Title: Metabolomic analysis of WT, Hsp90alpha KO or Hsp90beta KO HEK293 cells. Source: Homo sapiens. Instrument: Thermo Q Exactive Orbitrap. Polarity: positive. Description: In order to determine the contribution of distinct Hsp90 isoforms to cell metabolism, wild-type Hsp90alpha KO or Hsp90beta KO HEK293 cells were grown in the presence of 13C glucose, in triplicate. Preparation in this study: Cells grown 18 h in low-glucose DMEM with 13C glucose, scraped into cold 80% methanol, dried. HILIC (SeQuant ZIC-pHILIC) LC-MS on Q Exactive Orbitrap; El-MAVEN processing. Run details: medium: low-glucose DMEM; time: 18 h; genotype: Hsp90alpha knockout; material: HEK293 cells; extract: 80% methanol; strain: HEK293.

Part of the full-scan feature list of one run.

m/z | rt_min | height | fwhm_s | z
509.090 | 15.09 | 3.8e4 | 20 | -
635.114 | 15.09 | 3.6e4 | 18 | -
147.103 | 15.11 | 3.6e4 | 22 | -
147.124 | 15.11 | 2.9e4 | 16 | -
156.077 | 15.14 | 3.1e5 | 47 | 1
130.091 | 15.14 | 7.7e4 | 18 | -
358.200 | 15.16 | 2.1e5 | 16 | -
267.071 | 15.16 | 1.2e5 | 23 | -
639.234 | 15.16 | 7.6e4 | 16 | -
89.107 | 15.16 | 6.8e4 | 19 | -
155.081 | 15.16 | 5.0e4 | 199 | -
537.092 | 15.16 | 3.6e4 | 21 | -
326.238 | 15.16 | 3.4e4 | 21 | -
415.153 | 15.16 | 3.1e4 | 16 | -
249.102 | 15.16 | 3.0e4 | 23 | -
103.086 | 15.18 | 1.5e5 | 303 | -
289.053 | 15.18 | 9.0e4 | 24 | -
513.130 | 15.18 | 6.5e4 | 15 | -
511.155 | 15.18 | 6.3e4 | 14 | -
654.107 | 15.18 | 4.6e4 | 18 | -
158.118 | 15.18 | 4.0e4 | 324 | -
112.076 | 15.18 | 3.8e4 | 222 | -
372.035 | 15.18 | 3.4e4 | 18 | -
94.065 | 15.18 | 3.4e4 | 183 | -
167.715 | 15.18 | 3.2e4 | 14 | -
454.196 | 15.18 | 3.2e4 | 18 | -
413.164 | 15.18 | 3.2e4 | 15 | -
489.172 | 15.18 | 3.1e4 | 15 | -
89.060 | 15.18 | 2.9e4 | 303 | -
446.083 | 15.20 | 2.5e5 | 15 | 1
293.218 | 15.20 | 2.4e5 | 14 | 1
191.076 | 15.20 | 1.9e5 | 20 | -
570.207 | 15.20 | 1.5e5 | 11 | 1
115.095 | 15.20 | 7.2e4 | 333 | -
291.113 | 15.20 | 6.7e4 | 24 | -
387.030 | 15.20 | 5.8e4 | 24 | -
133.105 | 15.20 | 5.1e4 | 203 | -
468.065 | 15.20 | 3.5e4 | 11 | -
101.107 | 15.20 | 3.3e4 | 18 | -
110.071 | 15.20 | 3.1e4 | 194 | -
327.079 | 15.20 | 3.0e4 | 32 | -
171.138 | 15.20 | 3.0e4 | 259 | -
131.118 | 15.22 | 2.0e5 | 303 | -
452.198 | 15.22 | 1.1e5 | 13 | -
328.075 | 15.22 | 1.0e5 | 14 | -
147.121 | 15.22 | 7.3e4 | 20 | -
153.102 | 15.22 | 3.2e4 | 314 | -
359.204 | 15.22 | 3.1e4 | 15 | -
131.083 | 15.22 | 2.9e4 | 11 | -
329.068 | 15.24 | 5.3e4 | 25 | -
111.092 | 15.24 | 4.6e4 | 317 | -
147.122 | 15.24 | 4.3e4 | 19 | -
263.087 | 15.24 | 3.5e4 | 13 | -
306.093 | 15.26 | 1.8e5 | 15 | 1
99.092 | 15.26 | 3.2e4 | 35 | -
245.081 | 15.26 | 2.8e4 | 16 | -
434.985 | 15.28 | 4.0e4 | 19 | -
140.107 | 15.32 | 4.0e4 | 319 | -
141.091 | 15.32 | 3.1e4 | 260 | -
670.102 | 15.37 | 2.1e5 | 18 | 1
675.119 | 15.37 | 1.9e5 | 19 | -
466.112 | 15.37 | 1.6e5 | 16 | -
102.124 | 15.37 | 4.5e4 | 15 | -
149.023 | 15.37 | 3.2e4 | 261 | -
469.122 | 15.39 | 1.4e5 | 16 | 1
697.102 | 15.39 | 3.6e4 | 23 | -
364.049 | 15.41 | 1.1e5 | 24 | -
692.085 | 15.41 | 4.6e4 | 20 | -
673.112 | 15.41 | 3.9e4 | 19 | -
472.132 | 15.41 | 3.2e4 | 13 | -
674.115 | 15.41 | 3.1e4 | 14 | -
676.122 | 15.43 | 5.5e4 | 18 | 1
467.115 | 15.43 | 3.5e4 | 14 | -
488.094 | 15.43 | 3.1e4 | 16 | -
152.056 | 15.45 | 5.9e4 | 21 | -
528.011 | 15.47 | 1.7e5 | 21 | -
541.024 | 15.47 | 7.0e4 | 21 | -
546.040 | 15.47 | 6.0e4 | 20 | -
572.978 | 15.47 | 3.3e4 | 29 | -
527.007 | 15.49 | 2.5e5 | 23 | -
545.980 | 15.49 | 2.2e5 | 24 | 1
550.997 | 15.49 | 1.7e5 | 24 | 1
193.143 | 15.49 | 5.7e4 | 303 | -
548.990 | 15.49 | 3.4e4 | 25 | -
566.961 | 15.49 | 3.4e4 | 21 | -
561.944 | 15.49 | 3.1e4 | 24 | -
592.010 | 15.49 | 3.0e4 | 24 | -
567.962 | 15.51 | 5.1e4 | 25 | -
562.993 | 15.51 | 3.2e4 | 21 | -
586.993 | 15.54 | 4.4e4 | 18 | -
202.144 | 15.54 | 3.0e4 | 256 | -
175.111 | 15.56 | 2.1e5 | 10 | -
175.109 | 15.56 | 1.0e5 | 19 | -
191.128 | 15.58 | 3.6e4 | 227 | -
175.106 | 15.58 | 3.6e4 | 33 | -
160.097 | 15.58 | 3.5e4 | 260 | -
698.109 | 15.60 | 1.1e5 | 18 | 1
157.097 | 15.60 | 3.8e4 | 169 | -
179.064 | 15.60 | 3.7e4 | 317 | -
720.090 | 15.60 | 3.6e4 | 15 | -
141.102 | 15.60 | 3.2e4 | 258 | -
130.097 | 15.62 | 2.2e5 | 24 | -
703.125 | 15.62 | 9.5e4 | 18 | 1
157.108 | 15.62 | 3.1e4 | 11 | -
175.111 | 15.64 | 2.4e5 | 23 | -
124.076 | 15.64 | 5.8e4 | 326 | -
76.076 | 15.64 | 4.5e4 | 331 | -
170.117 | 15.64 | 3.5e4 | 306 | -
175.136 | 15.64 | 3.2e4 | 13 | -
349.230 | 15.66 | 1.2e5 | 15 | -
175.129 | 15.66 | 9.7e4 | 20 | -
371.212 | 15.66 | 6.8e4 | 13 | -
386.206 | 15.66 | 5.0e4 | 21 | -
469.189 | 15.66 | 4.0e4 | 10 | -
319.119 | 15.66 | 4.0e4 | 24 | -
180.074 | 15.66 | 3.6e4 | 14 | -
314.113 | 15.66 | 3.1e4 | 13 | -
158.092 | 15.68 | 3.1e5 | 23 | 1
295.077 | 15.68 | 3.0e5 | 23 | 1
317.059 | 15.68 | 1.2e5 | 23 | -
415.036 | 15.68 | 4.5e4 | 22 | -
355.085 | 15.68 | 3.2e4 | 28 | -
150.091 | 15.68 | 3.2e4 | 320 | -
269.976 | 15.68 | 3.1e4 | 129 | -
219.083 | 15.70 | 1.4e5 | 22 | -
70.065 | 15.70 | 5.9e4 | 25 | -
179.090 | 15.70 | 5.5e4 | 24 | -
357.074 | 15.70 | 4.1e4 | 19 | -
127.098 | 15.70 | 3.7e4 | 23 | -
213.074 | 15.70 | 3.4e4 | 16 | -
135.101 | 15.72 | 4.6e4 | 289 | -
199.169 | 15.72 | 4.0e4 | 320 | -
102.124 | 15.75 | 4.0e4 | 14 | -
172.169 | 15.75 | 3.6e4 | 313 | -
294.206 | 15.75 | 2.8e4 | 255 | -
392.129 | 15.77 | 4.1e4 | 18 | -
331.001 | 15.79 | 3.9e4 | 157 | -
149.060 | 15.79 | 3.8e4 | 287 | -
427.052 | 15.81 | 6.3e4 | 17 | -
406.145 | 15.81 | 2.9e4 | 22 | -
608.101 | 15.83 | 5.0e4 | 14 | -
727.146 | 15.83 | 3.2e4 | 13 | -
422.035 | 15.85 | 1.7e5 | 17 | 1
169.133 | 15.85 | 4.0e4 | 342 | -
604.087 | 15.87 | 3.9e5 | 17 | 1
405.009 | 15.87 | 2.6e5 | 17 | 1
609.104 | 15.87 | 1.9e5 | 18 | 1
410.026 | 15.87 | 9.1e4 | 17 | -
603.084 | 15.87 | 8.1e4 | 18 | -
614.060 | 15.87 | 7.9e4 | 19 | -
755.152 | 15.87 | 6.4e4 | 17 | -
581.041 | 15.87 | 5.7e4 | 15 | -
607.097 | 15.87 | 4.9e4 | 17 | -
761.172 | 15.87 | 4.9e4 | 15 | -
601.077 | 15.87 | 3.9e4 | 17 | 1
172.133 | 15.87 | 3.0e4 | 261 | -
608.040 | 15.87 | 2.9e4 | 17 | -
603.023 | 15.89 | 1.7e5 | 19 | 1
609.043 | 15.89 | 1.4e5 | 17 | 1
625.004 | 15.89 | 5.1e4 | 21 | -
631.025 | 15.89 | 4.1e4 | 17 | -
587.061 | 15.89 | 4.0e4 | 17 | -
189.134 | 15.92 | 2.1e5 | 25 | -
169.086 | 15.94 | 3.0e4 | 298 | -
378.114 | 15.96 | 4.7e4 | 14 | -
272.020 | 16.04 | 5.5e4 | 14 | -
294.001 | 16.07 | 4.4e4 | 17 | -
142.050 | 16.15 | 3.5e4 | 314 | -
206.055 | 16.18 | 4.5e4 | 88 | -
156.138 | 16.20 | 3.6e4 | 309 | -
234.077 | 16.26 | 1.0e5 | 95 | -
260.010 | 16.26 | 3.5e4 | 87 | -
279.005 | 16.33 | 3.0e4 | 74 | -
330.072 | 16.35 | 1.1e5 | 112 | -
372.009 | 16.39 | 3.8e4 | 34 | -
297.916 | 16.39 | 3.2e4 | 58 | -
218.984 | 16.42 | 4.5e4 | 76 | -
378.028 | 16.42 | 4.3e4 | 32 | -
88.076 | 16.46 | 2.1e5 | 384 | -
158.922 | 16.46 | 4.3e4 | 55 | -
240.925 | 16.48 | 1.1e5 | 55 | -
100.076 | 16.50 | 1.2e5 | 373 | -
480.069 | 16.55 | 3.4e4 | 16 | -
275.978 | 16.55 | 3.0e4 | 71 | -
475.053 | 16.57 | 5.4e4 | 13 | -
360.883 | 16.59 | 3.0e4 | 53 | -
460.836 | 16.59 | 2.9e4 | 51 | -
183.975 | 16.64 | 1.6e5 | 60 | -
382.865 | 16.64 | 5.5e4 | 43 | -
136.089 | 16.66 | 1.1e5 | 366 | -
262.907 | 16.68 | 2.6e5 | 49 | -
259.961 | 16.70 | 4.5e4 | 59 | -
168.946 | 16.70 | 3.2e4 | 38 | -
130.164 | 16.72 | 2.8e4 | 53 | -
204.922 | 16.75 | 3.3e4 | 35 | -
97.076 | 16.77 | 4.9e4 | 324 | -
284.888 | 16.79 | 5.5e4 | 37 | -
180.904 | 16.79 | 3.1e4 | 59 | -
456.858 | 16.81 | 3.9e4 | 51 | -
186.912 | 16.86 | 3.9e4 | 33 | -
